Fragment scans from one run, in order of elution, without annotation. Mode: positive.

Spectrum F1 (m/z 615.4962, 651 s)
Intense [above 30% of base peak]: 615.4955. Faint [below 10%]: 613.4839, 612.5184, 289.1663, 357.0600, 291.1819, 613.3124, 315.1828, 237.0965, 123.0140.

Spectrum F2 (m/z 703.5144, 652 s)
Intense [above 30% of base peak]: 703.5137. Moderate [10-30%]: 591.3872. Faint [below 10%]: 592.3905, 479.2561, 322.1547, 286.1305, 701.5742, 480.2637, 701.5320, 350.1477.

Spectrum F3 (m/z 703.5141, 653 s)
Intense [above 30% of base peak]: 703.5134. Moderate [10-30%]: 591.3862. Faint [below 10%]: 592.3898, 479.2575, 480.2624, 701.5704, 322.1518, 593.3901, 434.2870, 350.1485.

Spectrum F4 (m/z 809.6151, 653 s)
Intense [above 30% of base peak]: 809.6143. Faint [below 10%]: 184.0521, 527.3568, 528.3537, 807.6268, 807.5637, 806.6003, 806.6666, 583.2518.

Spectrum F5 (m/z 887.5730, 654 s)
Intense [above 30% of base peak]: 591.2582, 609.2704, 592.2625, 887.5709. Moderate [10-30%]: 608.2597, 610.2730, 869.5613, 593.2665, 531.2354. Faint [below 10%]: 559.2345.

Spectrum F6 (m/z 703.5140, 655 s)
Intense [above 30% of base peak]: 703.5127. Moderate [10-30%]: 591.3889. Faint [below 10%]: 592.3892, 479.2569, 701.5573, 700.5756, 593.3844, 311.2661, 147.0915, 175.1261.

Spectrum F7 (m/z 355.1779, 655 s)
Intense [above 30% of base peak]: 355.1784. Moderate [10-30%]: 353.1585, 181.0621. Faint [below 10%]: 295.1313, 209.0602, 223.0740, 121.0704, 123.0135, 90.9428, 121.0327.

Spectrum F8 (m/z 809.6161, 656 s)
Intense [above 30% of base peak]: 809.6161. Faint [below 10%]: 184.0517, 807.6315, 583.2608, 527.3568, 128.1156, 555.2240, 196.0602, 806.6249, 181.0612.

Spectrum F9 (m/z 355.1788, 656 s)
Intense [above 30% of base peak]: 355.1795. Moderate [10-30%]: 123.0133, 223.0761. Faint [below 10%]: 353.1837, 124.9902, 311.3285, 209.0573, 137.0716, 80.9127, 353.1475.

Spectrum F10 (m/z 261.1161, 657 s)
Intense [above 30% of base peak]: 261.1166. Moderate [10-30%]: 205.1033. Faint [below 10%]: 107.0229, 192.8576.

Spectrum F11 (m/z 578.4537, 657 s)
Intense [above 30% of base peak]: 196.0742, 578.4516. Faint [below 10%]: 197.0755, 575.4000.

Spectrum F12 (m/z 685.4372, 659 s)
Intense [above 30% of base peak]: 685.4370. Faint [below 10%]: 682.6028.

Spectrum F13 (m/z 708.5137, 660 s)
Intense [above 30% of base peak]: 607.3906, 551.3262, 495.2623, 663.4554, 608.3942, 552.3299, 664.4566. Moderate [10-30%]: 496.2665, 439.1999. Faint [below 10%]: 665.4599.

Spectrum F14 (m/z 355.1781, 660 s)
Intense [above 30% of base peak]: 355.1783. Moderate [10-30%]: 181.0623. Faint [below 10%]: 161.0726, 295.1037, 209.0588, 353.1786, 237.0910.

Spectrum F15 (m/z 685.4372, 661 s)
Intense [above 30% of base peak]: 685.4371.

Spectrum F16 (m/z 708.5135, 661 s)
Intense [above 30% of base peak]: 551.3267, 607.3912, 495.2631, 663.4536, 608.3942, 664.4573, 552.3295. Moderate [10-30%]: 496.2663, 439.1973. Faint [below 10%]: 665.4595.

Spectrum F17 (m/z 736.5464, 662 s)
Intense [above 30% of base peak]: 74.0608, 669.5413. Moderate [10-30%]: 736.5474. Faint [below 10%]: 670.5491, 552.3359, 733.5385, 607.3908, 673.5538, 495.2552, 734.6123.

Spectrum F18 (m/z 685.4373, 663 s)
Intense [above 30% of base peak]: 685.4373.

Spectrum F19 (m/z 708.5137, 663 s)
Intense [above 30% of base peak]: 551.3268, 607.3912, 495.2627, 663.4541, 608.3949, 664.4573, 552.3307, 496.2662. Moderate [10-30%]: 439.1981. Faint [below 10%]: 609.3970.

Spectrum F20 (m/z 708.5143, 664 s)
Intense [above 30% of base peak]: 551.3267, 607.3901, 495.2623, 663.4539, 552.3283, 608.3961, 664.4583, 496.2653. Moderate [10-30%]: 439.1981. Faint [below 10%]: 665.4667.

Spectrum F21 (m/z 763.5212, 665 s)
Intense [above 30% of base peak]: 101.0399. Moderate [10-30%]: 761.6474, 760.6470. Faint [below 10%]: 761.5942, 102.0954, 196.0750, 707.5008.

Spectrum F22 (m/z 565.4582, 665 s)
Intense [above 30% of base peak]: 309.2078, 563.4467. Moderate [10-30%]: 565.4583, 310.2102, 161.1093. Faint [below 10%]: 310.3018, 291.1929, 121.0714, 147.0919, 181.0589.

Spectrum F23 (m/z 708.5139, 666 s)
Intense [above 30% of base peak]: 607.3896, 551.3268, 663.4541, 495.2640, 608.3945, 664.4579, 552.3318, 496.2660. Moderate [10-30%]: 439.1990. Faint [below 10%]: 639.4957.

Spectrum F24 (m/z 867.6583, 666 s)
Intense [above 30% of base peak]: 867.6591. Faint [below 10%]: 591.2637, 592.2557, 865.6931, 355.0629, 864.6468, 355.1787, 193.1014, 425.1958, 865.5924.

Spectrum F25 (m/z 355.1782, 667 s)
Intense [above 30% of base peak]: 355.1754. Moderate [10-30%]: 353.1725. Faint [below 10%]: 209.0628, 181.0625, 295.1384, 179.0818, 223.0830, 293.1592, 121.0349, 265.1647.

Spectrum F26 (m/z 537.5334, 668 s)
Intense [above 30% of base peak]: 282.2663. Moderate [10-30%]: 283.2692, 299.2934, 281.2824. Faint [below 10%]: 300.3015.

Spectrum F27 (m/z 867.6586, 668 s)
Intense [above 30% of base peak]: 867.6576. Faint [below 10%]: 865.6522, 864.6456, 864.7061, 591.2646, 796.5300, 533.2488, 811.4781, 339.1874, 865.5833.

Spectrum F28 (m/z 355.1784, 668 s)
Intense [above 30% of base peak]: 355.1798. Moderate [10-30%]: 353.1672, 295.1387. Faint [below 10%]: 223.0808, 179.0487, 181.0296, 339.1817.

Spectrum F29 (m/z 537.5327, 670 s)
Intense [above 30% of base peak]: 282.2662. Moderate [10-30%]: 283.2685, 281.2824, 299.2940. Faint [below 10%]: 300.2983, 537.5270.

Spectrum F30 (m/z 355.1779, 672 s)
Intense [above 30% of base peak]: 355.1781. Moderate [10-30%]: 353.1752, 353.1429. Faint [below 10%]: 123.0175, 181.0652, 295.1425, 197.0551, 223.0779, 328.0755, 294.0709.

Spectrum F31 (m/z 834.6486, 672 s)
Intense [above 30% of base peak]: 834.6472. Faint [below 10%]: 831.6233, 831.1191, 830.6163.

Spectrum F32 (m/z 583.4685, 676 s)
Intense [above 30% of base peak]: 327.2184. Moderate [10-30%]: 328.2213, 269.1740. Faint [below 10%]: 282.2669, 583.4694, 581.3286.

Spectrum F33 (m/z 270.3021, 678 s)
Intense [above 30% of base peak]: 270.3010, 186.2014. Moderate [10-30%]: 226.2357. Faint [below 10%]: 187.2046, 184.1844, 227.2388, 119.0569, 81.0334, 268.2529, 254.2322.

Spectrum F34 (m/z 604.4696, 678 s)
Intense [above 30% of base peak]: 196.0742, 604.4694. Faint [below 10%]: 197.0792, 601.4835, 602.5228, 602.4841, 222.0920.

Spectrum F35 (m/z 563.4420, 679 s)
Intense [above 30% of base peak]: 563.4432, 264.2562, 560.5165. Moderate [10-30%]: 309.2084. Faint [below 10%]: 282.2646, 561.3463, 307.1881, 265.2557, 561.5256, 267.2521.

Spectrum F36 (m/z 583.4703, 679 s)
Intense [above 30% of base peak]: 327.2195. Moderate [10-30%]: 328.2244, 581.4540, 282.2673, 581.2823, 580.6418. Faint [below 10%]: 583.4679, 299.2935, 581.6339, 581.3429.

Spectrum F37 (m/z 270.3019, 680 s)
Intense [above 30% of base peak]: 270.3013, 186.2017. Moderate [10-30%]: 226.2359. Faint [below 10%]: 102.0980, 187.2032, 254.2330, 268.2514, 204.0410, 230.1216, 100.0807.

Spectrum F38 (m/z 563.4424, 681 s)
Intense [above 30% of base peak]: 563.4412. Moderate [10-30%]: 560.5204, 307.1913. Faint [below 10%]: 264.2565, 561.3919, 561.5244, 309.2030, 308.1938, 282.2659, 163.0891.

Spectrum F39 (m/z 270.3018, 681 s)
Intense [above 30% of base peak]: 270.3023, 186.2011. Faint [below 10%]: 226.2361, 148.0614, 187.2030, 268.2504, 188.2071, 172.0704, 102.0972, 105.0075.

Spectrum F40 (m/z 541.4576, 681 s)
Intense [above 30% of base peak]: 541.4559. Faint [below 10%]: 285.2073, 539.2794, 282.2686, 283.2634, 105.0401, 163.0869, 538.6157, 95.0174, 177.0635.

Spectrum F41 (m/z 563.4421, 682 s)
Intense [above 30% of base peak]: 563.4423, 560.5186. Faint [below 10%]: 309.2086, 307.1883, 561.5139, 561.3904, 561.3586, 282.2648, 264.2517, 267.2553.

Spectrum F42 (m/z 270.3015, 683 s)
Intense [above 30% of base peak]: 270.3021, 186.2008. Moderate [10-30%]: 226.2337. Faint [below 10%]: 184.1858, 102.0967, 187.2044, 227.2379, 254.2378, 135.0541, 204.0417.

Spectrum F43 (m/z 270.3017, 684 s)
Intense [above 30% of base peak]: 270.3012, 186.2012. Moderate [10-30%]: 226.2359. Faint [below 10%]: 184.1847, 187.2069, 227.2387, 83.0500, 102.0997, 158.1659, 256.2429.

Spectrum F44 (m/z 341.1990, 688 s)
Intense [above 30% of base peak]: 341.1998. Moderate [10-30%]: 339.1811. Faint [below 10%]: 213.1050, 149.0708, 123.0140, 279.1094, 339.1277, 253.1252, 134.9707, 293.1574.

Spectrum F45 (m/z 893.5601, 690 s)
Intense [above 30% of base peak]: 539.2404, 540.2430, 893.5635. Moderate [10-30%]: 615.2579. Faint [below 10%]: 616.2608, 541.2476, 583.2267.

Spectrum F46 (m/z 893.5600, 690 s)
Intense [above 30% of base peak]: 539.2393, 540.2430. Moderate [10-30%]: 893.5585, 615.2595, 541.2445, 616.2619.

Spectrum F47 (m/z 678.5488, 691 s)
Intense [above 30% of base peak]: 678.5486, 422.2993. Moderate [10-30%]: 614.5467, 358.3032, 423.3037, 675.5199. Faint [below 10%]: 615.5505, 676.5270, 675.5862, 331.2513.

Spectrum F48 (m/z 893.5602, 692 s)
Intense [above 30% of base peak]: 539.2388, 540.2435. Moderate [10-30%]: 893.5588, 615.2577, 616.2596. Faint [below 10%]: 541.2475.

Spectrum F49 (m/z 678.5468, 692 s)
Intense [above 30% of base peak]: 678.5458, 422.2991. Moderate [10-30%]: 614.5478, 358.2984, 675.5152. Faint [below 10%]: 615.5549, 423.3056, 676.5392, 359.3022, 331.2621.

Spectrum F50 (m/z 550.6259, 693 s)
Intense [above 30% of base peak]: 550.6274. Faint [below 10%]: 296.3178, 298.3345, 223.0769, 307.1425, 123.0153, 547.4039, 252.0816, 548.6100, 209.0579.

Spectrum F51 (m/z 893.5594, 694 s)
Intense [above 30% of base peak]: 539.2402, 540.2443, 893.5575. Moderate [10-30%]: 615.2560. Faint [below 10%]: 616.2604, 541.2471, 583.2320, 614.2516.

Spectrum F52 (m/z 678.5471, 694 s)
Intense [above 30% of base peak]: 678.5490, 422.3014. Moderate [10-30%]: 614.5468. Faint [below 10%]: 676.5532, 358.2996, 615.5511, 423.3020, 359.3044, 616.5610, 675.5310.

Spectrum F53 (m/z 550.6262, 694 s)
Intense [above 30% of base peak]: 550.6254. Faint [below 10%]: 296.3185, 237.0947, 298.3417, 209.0626, 547.3582, 534.5896, 307.1319, 324.3603, 547.2874.

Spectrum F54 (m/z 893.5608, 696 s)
Intense [above 30% of base peak]: 539.2397, 540.2434, 893.5613. Moderate [10-30%]: 615.2579, 616.2597. Faint [below 10%]: 541.2442, 614.2524.

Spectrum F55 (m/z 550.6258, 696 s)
Intense [above 30% of base peak]: 550.6274. Faint [below 10%]: 296.3161, 298.3309, 279.1439, 548.3060, 356.3791, 548.3467, 249.0945, 265.0934, 547.3264.

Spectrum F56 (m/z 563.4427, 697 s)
Intense [above 30% of base peak]: 563.4417. Moderate [10-30%]: 560.5155. Faint [below 10%]: 561.5003, 561.3676, 561.4024, 307.1876, 282.2657, 119.0555, 223.0748, 95.0535.

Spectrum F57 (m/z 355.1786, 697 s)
Intense [above 30% of base peak]: 355.1801. Moderate [10-30%]: 223.0751. Faint [below 10%]: 123.0179, 237.0963, 295.1006, 353.1500, 221.0929, 181.0603, 295.1441, 255.1129.

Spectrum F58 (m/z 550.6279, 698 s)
Intense [above 30% of base peak]: 550.6270. Faint [below 10%]: 296.3183, 267.1043, 235.1173, 263.1132, 235.0732, 534.5956, 209.0593, 307.1354, 297.3244.

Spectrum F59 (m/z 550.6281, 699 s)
Intense [above 30% of base peak]: 550.6274. Faint [below 10%]: 296.3214, 123.0131, 298.3329, 309.1200, 263.1467, 547.3206, 209.0599, 297.1212, 277.1228.

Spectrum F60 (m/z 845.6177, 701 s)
Intense [above 30% of base peak]: 845.6169. Moderate [10-30%]: 843.6577, 842.6562, 297.0836. Faint [below 10%]: 785.6002, 279.0728, 786.5998, 355.1825, 841.6944, 733.4858.

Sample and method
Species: Sarcophyton glaucum
Instrument: maXis
Latitude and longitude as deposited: 7.54 N, 134.47 E
Method: C18 reverse phase, ESI positive, maXis
Genotype: clade D
Extract: dichloromethane-methanol (1:1)
Material: soft coral tissue, dried
Data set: Sarcophyton coral samples from Palau
Tags: coral
Repository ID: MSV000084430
